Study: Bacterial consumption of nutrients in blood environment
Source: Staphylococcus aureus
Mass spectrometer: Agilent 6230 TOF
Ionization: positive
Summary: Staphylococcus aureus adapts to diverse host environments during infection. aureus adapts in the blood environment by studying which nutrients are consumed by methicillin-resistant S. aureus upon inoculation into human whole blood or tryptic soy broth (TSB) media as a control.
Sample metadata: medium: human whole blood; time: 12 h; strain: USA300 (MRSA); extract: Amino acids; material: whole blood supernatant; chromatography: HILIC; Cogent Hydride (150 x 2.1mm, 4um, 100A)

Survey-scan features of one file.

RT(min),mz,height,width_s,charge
5.51,322.189,6.5e3,14,-
5.53,132.075,3.5e4,26,-
5.53,502.336,9.1e3,10,1
5.53,88.111,8.9e3,51,-
5.55,1110.785,2.9e4,81,-
5.55,590.326,6.3e3,14,-
5.56,284.996,1.3e4,89,-
5.58,165.111,6.4e3,24,-
5.60,975.816,6.3e3,81,-
5.65,335.969,2.5e4,91,-
5.66,682.329,2.3e4,14,1
5.66,750.313,1.5e4,16,-
5.66,634.312,1.4e4,13,1
5.68,567.896,6.7e3,85,-
5.70,568.339,1.5e4,14,-
5.73,748.301,7.1e3,15,-
5.73,458.379,6.5e3,6,-
5.75,680.315,1.5e4,14,1
5.75,194.107,1.1e4,38,-
5.75,793.545,7.1e3,46,-
5.76,431.921,7.0e3,91,1
5.81,258.036,2.0e4,140,-
5.81,532.350,1.3e4,13,1
5.85,746.289,8.9e3,12,1
5.88,678.302,1.8e4,14,1
5.91,790.274,2.1e4,14,1
5.91,207.209,1.7e4,16,1
5.91,858.259,1.4e4,14,1
5.91,502.335,1.1e4,12,1
5.91,926.245,9.0e3,14,1
5.91,590.325,7.0e3,11,-
5.93,534.303,7.8e3,15,1
6.03,217.009,3.3e4,136,-
6.03,101.077,7.6e3,23,-
6.05,524.376,2.5e4,15,1
6.05,516.302,1.7e4,20,1
6.05,818.313,7.0e3,12,-
6.06,682.330,2.4e4,13,1
6.06,568.339,1.7e4,12,1
6.06,634.312,1.6e4,12,1
6.06,504.315,8.3e3,12,-
6.13,522.357,1.5e4,15,1
6.13,748.301,7.8e3,12,-
6.15,680.314,1.6e4,13,1
6.18,116.071,1.7e4,18,-
6.18,532.354,1.5e4,7,1
6.18,413.318,6.8e3,5,-
6.20,530.359,1.1e4,11,-
6.23,619.439,7.2e3,111,-
6.25,490.291,1.5e4,18,1
6.25,575.416,9.0e3,117,-
6.26,678.302,1.9e4,13,1
6.26,521.343,1.2e4,16,-
6.26,746.290,8.5e3,13,1
6.26,558.290,6.3e3,17,-
6.31,790.274,2.1e4,13,1
6.31,207.209,1.5e4,11,-
6.33,858.259,1.4e4,13,1
6.33,926.246,9.4e3,13,1
6.33,994.233,6.7e3,13,1
6.38,504.342,1.4e4,11,1
6.38,534.301,1.4e4,15,1
6.40,90.055,8.1e3,28,-
6.40,295.213,7.8e3,7,-
6.43,165.109,6.3e3,31,-
6.46,384.155,2.8e4,118,1
6.46,516.302,1.7e4,19,1
6.46,191.052,1.4e4,224,-
6.46,458.383,7.6e3,46,-
6.48,270.195,6.7e3,138,-
6.50,399.311,3.0e4,231,1
6.50,141.088,1.0e4,88,-
6.50,194.113,9.0e3,8,-
6.50,322.190,7.9e3,52,-
6.50,517.362,7.2e3,134,-
6.50,541.246,6.9e3,67,-
6.51,559.520,1.7e4,61,1
6.51,305.163,9.1e3,71,-
6.51,444.340,8.1e3,229,-
6.53,608.879,1.1e4,103,-
6.53,948.812,7.2e3,93,-
6.53,744.853,6.6e3,95,-
6.53,341.267,6.4e3,75,-
6.55,430.241,2.0e4,22,-
6.55,704.504,1.3e4,17,-
6.55,532.385,7.5e3,25,3
6.56,532.217,1.2e4,14,2
6.56,566.210,8.5e3,16,2
6.56,880.825,7.4e3,95,-
6.58,837.468,3.4e4,16,1
6.58,498.223,2.5e4,17,2
6.58,457.351,8.2e3,161,-
6.58,458.377,6.6e3,28,-
6.58,430.736,6.5e3,21,2
6.60,355.285,1.8e4,182,-
6.60,530.360,1.1e4,15,-
6.60,905.455,9.1e3,16,1
6.60,396.242,8.8e3,15,-
6.60,679.504,7.4e3,10,-
6.61,217.110,1.4e4,183,-
